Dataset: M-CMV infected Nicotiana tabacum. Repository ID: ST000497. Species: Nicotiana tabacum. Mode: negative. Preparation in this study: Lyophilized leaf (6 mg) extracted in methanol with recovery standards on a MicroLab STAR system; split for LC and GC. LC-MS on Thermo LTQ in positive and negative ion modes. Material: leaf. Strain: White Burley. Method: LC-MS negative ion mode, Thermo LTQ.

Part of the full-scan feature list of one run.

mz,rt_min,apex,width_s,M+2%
705.3,0.83,4.4e3,2,-
440.2,0.83,2.5e3,7,-
269.2,0.83,1.2e3,14,-
402.9,0.83,9.9e2,3,-
525.2,0.83,8.7e2,2,-
496.2,0.83,8.6e2,4,-
476.4,0.83,8.6e2,2,-
560.4,0.83,7.6e2,3,-
557.3,0.83,7.5e2,3,-
561.9,0.83,7.0e2,3,-
492.0,0.83,7.0e2,3,-
495.2,0.83,6.9e2,3,-
130.0,0.84,5.4e3,2,-
361.9,0.84,8.7e2,3,-
256.2,0.85,3.6e3,4,-
262.2,0.85,1.4e3,2,-
252.2,0.85,1.0e3,5,-
300.8,0.85,9.3e2,5,-
278.8,0.87,1.6e3,9,-
289.1,0.87,8.5e2,4,-
321.8,0.87,8.0e2,2,-
258.2,0.87,6.8e2,3,-
311.1,0.87,4.6e3,2,-
178.2,0.87,4.6e3,8,-
665.2,0.87,1.0e3,2,-
348.9,0.87,7.4e2,5,-
221.0,0.88,4.7e3,3,-
204.1,0.88,2.1e3,4,-
309.2,0.89,3.3e3,2,-
310.4,0.89,1.3e3,3,-
333.1,0.89,1.2e3,3,-
288.3,0.89,1.1e3,2,-
326.0,0.89,1.1e3,5,-
317.1,0.89,8.4e2,9,-
282.2,0.89,7.5e2,3,-
661.3,0.89,7.2e2,3,-
303.9,0.90,5.4e3,2,-
260.0,0.90,4.6e3,2,-
236.7,0.90,3.3e3,21,-
303.1,0.90,2.0e3,2,-
384.3,0.91,6.8e2,3,-
264.9,0.91,3.4e3,3,-
215.1,0.92,2.0e3,2,-
503.2,0.93,2.7e3,2,12
200.2,0.93,1.5e3,12,-
250.9,0.93,1.4e3,4,-
332.8,0.93,1.1e3,4,-
277.0,0.93,8.8e2,9,-
307.1,0.94,1.6e3,2,-
220.2,0.96,9.6e2,5,-
536.3,0.99,9.8e2,3,-
253.4,1.00,1.2e3,5,-
278.6,1.00,1.1e3,5,-
296.2,1.00,7.4e2,3,-
327.1,1.01,2.4e3,3,-
503.2,1.02,1.3e3,3,-
197.0,1.03,3.0e3,3,-
243.1,1.03,2.8e3,2,-
395.1,1.03,2.1e3,2,-
305.0,1.04,4.2e3,2,-
252.9,1.05,3.0e3,2,-
271.1,1.05,1.4e3,3,-
311.3,1.06,8.9e2,8,-
312.7,1.06,3.4e3,4,16
267.0,1.06,2.3e3,3,-
252.6,1.06,2.2e3,3,-
268.0,1.06,1.5e3,3,-
342.2,1.06,1.2e3,4,-
291.0,1.06,8.8e2,4,-
268.9,1.07,4.1e3,4,-
302.9,1.07,3.6e3,1,-
477.3,1.07,3.3e3,2,-
312.1,1.07,2.2e3,3,-
359.2,1.07,2.0e3,2,-
401.2,1.07,2.0e3,2,-
669.4,1.07,1.6e3,2,-
493.3,1.07,1.6e3,2,-
235.0,1.07,1.6e3,2,-
251.0,1.07,1.4e3,3,-
535.3,1.07,1.2e3,3,-
551.2,1.07,1.1e3,2,-
479.3,1.07,9.9e2,2,-
536.4,1.07,9.3e2,2,-
537.3,1.07,8.7e2,2,-
338.2,1.07,7.7e2,3,-
326.5,1.07,7.7e2,4,-
417.2,1.08,1.4e3,2,-
339.9,1.08,1.0e3,2,-
156.1,1.08,9.1e2,21,-
252.1,1.08,8.5e2,2,-
404.2,1.08,6.7e2,5,-
245.0,1.09,2.0e3,2,-
405.1,1.09,1.6e3,2,-
206.0,1.09,1.5e3,2,-
308.1,1.09,7.5e2,2,-
202.0,1.10,2.2e3,4,-
236.1,1.10,1.1e3,3,-
373.1,1.11,2.4e3,3,-
297.3,1.11,1.5e3,3,-
297.1,1.12,2.3e3,3,-
372.8,1.12,1.1e3,3,-
503.2,1.14,2.6e3,2,-
247.1,1.14,2.0e3,3,-
160.1,1.15,1.1e3,4,-
178.3,1.15,4.0e3,7,-
259.1,1.15,1.5e3,4,-
257.1,1.15,1.3e3,3,-
291.0,1.15,7.3e2,2,-
460.3,1.16,1.0e3,3,-
253.1,1.16,9.5e2,13,-
405.1,1.17,2.4e3,2,-
86.3,1.17,2.0e3,15,-
313.0,1.17,2.0e3,2,-
217.0,1.17,1.4e3,2,-
404.2,1.17,1.2e3,2,-
314.9,1.17,7.4e2,6,-
295.0,1.17,7.1e2,6,-
346.1,1.17,7.1e2,3,-
279.9,1.18,3.1e3,1,-
188.1,1.18,1.9e3,2,-
281.0,1.18,1.8e3,2,-
258.0,1.18,1.6e3,3,-
302.1,1.18,1.5e3,1,-
437.2,1.18,1.4e3,2,-
216.2,1.18,1.2e3,2,-
317.2,1.18,8.7e2,5,-
246.3,1.19,2.6e3,3,-
240.0,1.19,7.2e2,7,-
225.9,1.19,5.5e3,2,-
230.0,1.19,2.8e3,2,-
228.1,1.19,1.4e3,5,-
376.9,1.19,1.1e3,2,-
286.0,1.19,1.0e3,3,-
451.1,1.19,6.7e2,3,-
470.2,1.21,8.6e2,2,-
317.5,1.22,8.8e2,3,-
327.0,1.22,8.2e2,2,-
302.0,1.23,7.1e2,2,-
467.2,1.23,1.3e3,2,-
443.1,1.23,7.4e2,2,-
341.1,1.24,1.3e3,3,-
320.1,1.25,7.4e2,5,-
610.2,1.25,7.4e2,4,-
282.1,1.26,1.7e3,3,-
285.3,1.26,1.0e3,4,-
206.6,1.26,1.0e3,4,-
304.0,1.26,8.4e2,3,-
503.1,1.27,2.3e3,3,-
380.2,1.27,1.2e3,2,-
373.2,1.28,3.4e3,3,-
396.8,1.28,1.2e3,4,-
383.2,1.28,6.8e2,4,-
297.0,1.28,3.9e3,2,-
222.0,1.28,1.4e3,3,-
459.3,1.28,1.1e3,4,-
467.3,1.29,1.3e3,2,-
217.0,1.30,2.8e3,2,-
170.1,1.32,4.1e3,2,-
353.2,1.33,1.1e3,2,-
247.0,1.33,7.9e2,12,-
329.0,1.33,4.2e3,1,-
361.0,1.33,2.8e3,2,-
319.6,1.33,6.9e2,3,-
343.2,1.34,1.1e3,2,-
318.4,1.34,9.8e2,3,-
611.4,1.34,8.2e2,3,-
314.2,1.34,7.3e2,4,-
311.1,1.35,2.3e3,2,-
160.2,1.35,1.3e3,9,-
509.2,1.37,3.9e3,1,-
234.2,1.37,2.7e3,2,-
261.0,1.37,1.8e3,2,-
315.2,1.37,1.5e3,2,-
341.1,1.37,1.1e3,5,-
433.3,1.37,1.1e3,2,-
285.2,1.37,5.0e3,2,-
342.7,1.37,4.4e3,2,-
327.0,1.37,3.4e3,2,-
525.0,1.37,3.0e3,2,-
304.1,1.37,2.7e3,2,-
643.1,1.37,2.4e3,2,-
303.0,1.37,1.8e3,2,-
489.1,1.37,1.7e3,2,-
886.3,1.37,8.9e2,2,-
769.3,1.37,7.7e2,2,-
194.1,1.38,2.2e3,4,-
401.1,1.38,2.1e3,2,-
267.1,1.38,2.0e3,2,-
533.2,1.38,1.9e3,1,-
294.4,1.38,1.7e3,2,-
415.2,1.38,1.6e3,1,-
522.3,1.38,9.8e2,2,-
705.4,1.38,8.3e2,2,-
423.3,1.38,8.2e2,2,-
523.1,1.38,7.5e2,2,-
205.1,1.39,3.5e3,3,-
192.0,1.39,3.1e3,3,-
309.1,1.39,1.9e3,2,-
206.1,1.39,1.2e3,3,-
366.3,1.39,8.1e2,2,-
251.0,1.40,1.3e3,4,-
324.1,1.40,1.0e3,2,-
295.1,1.40,8.1e2,3,-
265.2,1.40,7.4e2,3,-
419.2,1.40,7.2e2,5,-
273.1,1.40,6.9e2,6,-
220.1,1.40,1.9e3,4,-
217.1,1.40,1.6e3,5,-
301.2,1.40,8.2e2,6,-
341.1,1.41,4.5e3,2,-
293.1,1.41,3.1e3,4,-
316.1,1.41,1.0e3,2,-
192.9,1.42,2.8e3,27,-
323.2,1.42,2.0e3,3,-
114.3,1.42,1.6e3,3,-
727.4,1.42,9.0e2,2,-
633.3,1.42,6.9e2,1,-
281.0,1.43,5.4e3,2,-
235.0,1.43,2.1e3,2,-
437.2,1.43,1.8e3,2,-
388.3,1.43,7.8e2,6,-
302.1,1.43,7.1e2,2,-
277.1,1.43,7.0e2,8,-
96.2,1.44,1.7e3,3,-
259.1,1.44,8.3e2,2,-
317.8,1.44,8.1e2,5,-
421.2,1.44,4.7e3,2,-
382.2,1.44,3.4e3,2,-
210.0,1.44,2.7e3,2,-
140.0,1.44,1.2e3,3,-
665.2,1.44,1.1e3,3,-
253.2,1.44,9.2e2,15,-
459.9,1.45,1.9e3,3,-
445.7,1.45,9.5e2,2,-
405.0,1.45,8.2e2,2,-
271.1,1.45,8.2e2,2,-
497.3,1.45,7.2e2,4,-
371.1,1.45,7.2e2,2,-
386.0,1.46,1.7e3,2,-
285.2,1.46,1.6e3,2,-
387.0,1.46,8.7e2,3,-
98.2,1.47,2.7e3,33,-
343.1,1.47,2.1e3,2,-
325.2,1.48,1.3e3,2,-
176.2,1.49,1.3e3,8,-
305.1,1.49,1.2e3,2,-
308.2,1.49,9.8e2,2,-
352.3,1.49,7.2e2,4,-
278.2,1.49,7.0e2,6,-
353.1,1.49,1.5e3,3,-
236.1,1.49,1.4e3,4,-
293.1,1.50,2.8e3,2,-
373.1,1.50,1.3e3,3,-
280.2,1.50,1.3e3,2,-
634.3,1.50,1.2e3,3,-
242.2,1.50,1.2e3,3,-
500.3,1.50,1.0e3,3,-
317.3,1.50,8.5e2,4,-
469.4,1.50,7.0e2,5,-
245.1,1.51,5.1e3,2,-
142.1,1.51,2.7e3,2,-
306.9,1.51,2.0e3,2,-
279.0,1.51,1.5e3,3,-
335.2,1.51,1.3e3,2,-
383.1,1.52,8.3e2,3,-
228.1,1.53,1.7e3,2,-
444.3,1.53,1.6e3,3,-
309.1,1.53,8.3e2,2,-
267.1,1.53,3.5e3,2,-
515.3,1.53,1.7e3,2,-
257.1,1.53,1.3e3,3,-
367.2,1.53,1.2e3,3,-
111.1,1.54,2.4e3,6,-
357.3,1.54,1.1e3,3,-
252.6,1.54,9.9e2,5,-
316.9,1.54,8.1e2,3,-
321.2,1.54,7.0e2,4,-
250.1,1.55,2.4e3,2,-
343.2,1.55,2.2e3,2,-
314.6,1.55,8.6e2,2,-
382.2,1.56,1.5e3,2,-
359.2,1.56,1.0e3,2,-
330.2,1.56,7.9e2,6,-
727.4,1.57,2.0e3,2,25
363.1,1.57,7.8e2,1,-
419.1,1.58,3.9e3,1,-
431.0,1.58,2.0e3,3,-
139.0,1.58,1.9e3,93,-
259.1,1.58,1.2e3,3,-
432.1,1.58,1.2e3,2,-
469.0,1.58,9.6e2,2,-
302.3,1.58,6.8e2,4,-
971.6,1.58,1.5e3,3,-
295.1,1.58,1.2e3,3,-
827.1,1.58,8.1e2,2,-
296.2,1.58,6.9e2,2,-
207.0,1.60,4.2e3,2,-
180.0,1.60,3.9e3,2,-
250.9,1.60,3.9e3,2,-
170.0,1.60,2.8e3,2,-
268.2,1.60,1.5e3,2,-
331.2,1.60,1.4e3,3,-
355.2,1.60,1.4e3,2,-
270.1,1.60,1.1e3,5,-
634.2,1.60,8.7e2,4,-
204.0,1.61,2.4e3,2,-
206.1,1.61,1.6e3,2,-
427.9,1.61,1.1e3,1,-
222.2,1.61,2.6e3,4,-
377.2,1.61,2.4e3,1,-
437.2,1.61,1.3e3,2,-
217.0,1.62,3.1e3,2,-
175.1,1.62,2.2e3,3,-
290.2,1.62,1.9e3,2,-
335.1,1.62,1.8e3,2,-
422.3,1.62,1.4e3,2,-
208.1,1.62,1.0e3,4,-
549.2,1.62,8.8e2,4,-
483.6,1.62,8.4e2,7,-
316.6,1.62,8.1e2,5,-
281.2,1.63,1.7e3,3,-
257.1,1.63,1.5e3,2,-
380.2,1.63,1.3e3,2,-
373.1,1.63,1.2e3,4,-
250.1,1.63,9.3e2,3,-
292.4,1.63,7.7e2,5,-
666.4,1.64,2.9e3,3,-
325.1,1.64,2.0e3,2,-
298.2,1.64,1.7e3,2,-
229.0,1.65,4.1e3,2,-
337.3,1.65,9.6e2,3,-
345.0,1.65,8.2e2,4,-
379.2,1.65,7.5e2,4,-
110.1,1.66,1.2e3,8,-
419.2,1.66,8.6e2,4,-
358.2,1.67,1.1e3,3,-
424.2,1.67,1.0e3,3,-
317.1,1.67,9.2e2,3,-
421.1,1.67,8.8e2,4,-
418.3,1.67,7.3e2,4,-
420.2,1.67,7.1e2,8,-
266.2,1.68,1.8e3,2,-
228.1,1.68,1.7e3,2,-
377.2,1.68,1.1e3,4,-
505.3,1.68,7.0e2,2,-
309.1,1.69,3.7e3,2,18
352.9,1.69,3.6e3,2,-
154.1,1.69,2.1e3,2,-
352.2,1.69,1.3e3,5,-
391.1,1.69,1.0e3,2,-
267.2,1.69,9.4e2,5,-
417.3,1.69,7.5e2,4,-
369.2,1.70,4.9e3,2,-
301.0,1.70,3.0e3,2,-
304.1,1.70,1.2e3,3,-
452.1,1.70,9.2e2,3,-
364.2,1.70,7.9e2,3,-
375.2,1.70,6.8e2,8,-
146.0,1.70,5.6e3,33,-
244.1,1.70,1.9e3,3,-
384.1,1.70,1.8e3,3,-
259.0,1.70,1.0e3,4,-
272.1,1.71,4.4e3,3,-
251.1,1.71,3.5e3,3,-
367.2,1.71,1.5e3,2,-
433.2,1.71,1.4e3,2,-
529.4,1.71,8.5e2,4,-
360.9,1.71,6.9e2,5,-
393.1,1.72,1.1e3,2,-
314.2,1.72,8.2e2,5,-
334.0,1.72,6.8e2,3,-
351.0,1.73,2.0e3,2,-
261.0,1.73,1.0e3,5,-
419.1,1.73,9.8e2,3,-
488.4,1.73,7.9e2,2,-
509.0,1.73,6.8e2,2,-
201.1,1.74,4.4e3,2,-
354.9,1.74,2.3e3,2,-
202.1,1.74,1.2e3,3,-
666.3,1.74,8.1e2,4,-
217.0,1.75,4.4e3,2,-
333.2,1.75,1.4e3,2,-
246.1,1.75,1.0e3,4,-
430.4,1.75,9.4e2,2,-
243.1,1.75,2.8e3,2,-
230.2,1.75,2.2e3,2,-
429.4,1.75,1.7e3,4,-
657.2,1.75,1.6e3,2,-
515.1,1.75,6.8e2,4,-
372.0,1.76,4.1e3,2,-
403.2,1.76,1.3e3,3,-
178.2,1.77,2.1e3,5,-
339.2,1.77,2.1e3,2,-
385.2,1.77,1.9e3,2,-
337.1,1.77,9.3e2,4,-
290.1,1.77,8.0e2,5,-
435.3,1.77,7.7e2,5,-
447.3,1.78,2.1e3,2,19
86.2,1.78,1.5e3,17,-
279.1,1.78,1.0e3,6,-
